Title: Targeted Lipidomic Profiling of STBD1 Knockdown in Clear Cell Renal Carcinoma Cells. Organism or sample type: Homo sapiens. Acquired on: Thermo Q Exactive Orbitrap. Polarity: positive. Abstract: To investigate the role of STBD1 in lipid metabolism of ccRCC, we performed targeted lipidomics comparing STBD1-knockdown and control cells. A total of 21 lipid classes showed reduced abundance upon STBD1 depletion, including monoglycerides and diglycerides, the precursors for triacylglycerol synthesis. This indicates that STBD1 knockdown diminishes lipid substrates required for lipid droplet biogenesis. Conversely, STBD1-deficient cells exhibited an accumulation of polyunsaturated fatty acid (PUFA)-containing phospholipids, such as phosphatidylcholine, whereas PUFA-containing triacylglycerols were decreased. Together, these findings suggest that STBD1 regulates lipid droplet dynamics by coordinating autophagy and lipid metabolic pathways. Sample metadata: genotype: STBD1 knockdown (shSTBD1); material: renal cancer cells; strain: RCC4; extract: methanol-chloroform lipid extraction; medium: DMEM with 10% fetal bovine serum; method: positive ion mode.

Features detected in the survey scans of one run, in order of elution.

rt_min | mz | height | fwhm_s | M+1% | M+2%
11.46 | 824.6569 | 2.2e5 | 8 | 56 | -
11.46 | 636.6405 | 1.8e5 | 6 | - | -
11.46 | 812.5945 | 1.4e5 | 11 | 47 | -
11.46 | 611.5618 | 1.4e5 | 6 | - | -
11.46 | 785.2334 | 1.0e5 | 6 | - | -
11.46 | 786.2339 | 8.6e4 | 6 | - | -
11.46 | 810.6823 | 7.9e4 | 13 | 44 | -
11.46 | 918.6954 | 7.9e4 | 19 | 45 | -
11.46 | 790.5622 | 7.3e4 | 66 | - | -
11.46 | 916.6799 | 6.8e4 | 10 | 49 | -
11.46 | 780.7458 | 4.2e4 | 10 | - | -
11.46 | 804.5502 | 2.3e4 | 6 | - | -
11.46 | 251.1640 | 2.3e4 | 42 | - | -
11.48 | 954.7250 | 5.8e5 | 8 | 61 | 17
11.48 | 630.6188 | 4.1e5 | 8 | 55 | -
11.48 | 693.5418 | 3.3e5 | 8 | 46 | -
11.48 | 756.5909 | 3.0e5 | 21 | 54 | -
11.48 | 648.6296 | 2.4e5 | 8 | 38 | -
11.48 | 832.6641 | 2.2e5 | 13 | 60 | -
11.48 | 1010.6918 | 1.8e5 | 8 | - | -
11.48 | 1062.7048 | 1.7e5 | 8 | 59 | -
11.48 | 688.5878 | 1.5e5 | 6 | 41 | -
11.48 | 654.5812 | 1.1e5 | 8 | 57 | -
11.48 | 1052.6758 | 8.7e4 | 8 | 78 | -
11.48 | 709.5174 | 6.9e4 | 8 | - | -
11.48 | 836.5093 | 5.3e4 | 8 | - | -
11.48 | 228.1958 | 5.3e4 | 87 | - | -
11.48 | 392.2917 | 4.7e4 | 13 | - | -
11.48 | 800.5546 | 3.7e4 | 22 | - | -
11.48 | 328.2566 | 3.2e4 | 24 | - | -
11.48 | 408.4133 | 2.9e4 | 16 | - | -
11.48 | 815.8193 | 2.9e4 | 48 | - | -
11.48 | 707.7506 | 2.6e4 | 28 | - | -
11.48 | 385.2946 | 2.6e4 | 16 | - | -
11.48 | 271.1903 | 2.6e4 | 26 | - | -
11.48 | 285.2425 | 2.6e4 | 32 | - | -
11.48 | 243.1228 | 2.4e4 | 34 | - | -
11.48 | 800.6146 | 2.2e4 | 11 | - | -
11.51 | 774.5407 | 5.3e5 | 11 | 49 | -
11.51 | 808.6218 | 3.1e5 | 10 | 50 | -
11.51 | 842.5274 | 1.4e5 | 13 | 62 | -
11.51 | 593.4554 | 1.4e5 | 6 | - | -
11.51 | 589.5560 | 1.3e5 | 11 | 46 | -
11.51 | 780.5903 | 1.2e5 | 11 | - | -
11.51 | 369.3518 | 1.0e5 | 6 | - | -
11.51 | 480.3089 | 9.8e4 | 10 | - | -
11.51 | 801.6890 | 9.8e4 | 11 | 57 | -
11.51 | 831.6947 | 8.2e4 | 10 | - | -
11.51 | 637.6628 | 8.2e4 | 6 | - | -
11.51 | 910.5138 | 7.6e4 | 10 | 55 | -
11.51 | 462.2983 | 7.3e4 | 10 | - | -
11.51 | 823.6707 | 6.3e4 | 6 | - | -
11.51 | 830.6035 | 6.0e4 | 10 | 43 | -
11.51 | 832.4982 | 5.3e4 | 11 | - | -
11.51 | 1460.1424 | 3.9e4 | 6 | - | -
11.51 | 904.4979 | 3.5e4 | 6 | - | -
11.51 | 736.5437 | 3.0e4 | 66 | - | -
11.51 | 682.6911 | 2.8e4 | 29 | - | -
11.54 | 677.5702 | 2.8e5 | 8 | 39 | -
11.54 | 604.6035 | 1.5e5 | 8 | - | -
11.54 | 822.6353 | 1.1e5 | 21 | - | -
11.54 | 473.2654 | 3.8e4 | 40 | - | -
11.56 | 800.6529 | 3.5e5 | 24 | 53 | -
11.56 | 719.5584 | 2.2e5 | 6 | 45 | -
11.56 | 928.7092 | 2.1e5 | 8 | 54 | -
11.56 | 625.5175 | 1.2e5 | 6 | - | -
11.56 | 714.6041 | 9.3e4 | 6 | - | -
11.59 | 651.5326 | 5.2e5 | 6 | 44 | -
11.59 | 607.4706 | 3.4e5 | 8 | 40 | -
11.59 | 1158.7866 | 3.3e5 | 8 | 74 | -
11.59 | 659.4842 | 2.4e5 | 6 | 35 | -
11.59 | 551.5040 | 1.6e5 | 8 | 34 | -
11.59 | 728.5574 | 1.4e5 | 10 | - | -
11.59 | 629.5509 | 1.3e5 | 8 | - | -
11.59 | 563.6247 | 1.1e5 | 6 | - | -
11.59 | 650.6454 | 1.0e5 | 6 | - | -
11.59 | 459.2496 | 4.3e4 | 19 | - | -
11.59 | 668.5955 | 4.0e4 | 16 | - | -
11.59 | 759.5738 | 2.2e4 | 8 | - | -
11.62 | 706.5751 | 4.8e5 | 10 | 47 | 10
11.62 | 1136.8048 | 3.5e5 | 8 | 67 | 25
11.62 | 406.3295 | 2.7e5 | 352 | - | -
11.62 | 872.6388 | 2.2e5 | 13 | 48 | 31
11.62 | 586.5412 | 7.4e4 | 6 | - | -
11.62 | 794.6438 | 5.9e4 | 11 | 64 | -
11.62 | 1039.6302 | 3.3e4 | 16 | - | -
11.62 | 372.3475 | 3.1e4 | 19 | - | -
11.62 | 265.0035 | 2.6e4 | 120 | - | -
11.64 | 1186.0201 | 3.7e5 | 6 | 80 | -
11.64 | 903.6552 | 2.3e5 | 11 | 52 | 16
11.64 | 1132.7705 | 1.4e5 | 5 | 65 | -
11.64 | 894.6239 | 1.1e5 | 11 | 64 | -
11.64 | 971.6414 | 8.8e4 | 8 | 50 | -
11.64 | 1111.7936 | 8.6e4 | 6 | - | -
11.64 | 893.6265 | 8.1e4 | 11 | - | -
11.64 | 851.6380 | 6.2e4 | 10 | - | -
11.64 | 554.5878 | 5.2e4 | 64 | - | -
11.64 | 664.6787 | 4.2e4 | 24 | - | -
11.64 | 920.6440 | 3.6e4 | 11 | - | -
11.64 | 266.1728 | 2.8e4 | 10 | - | -
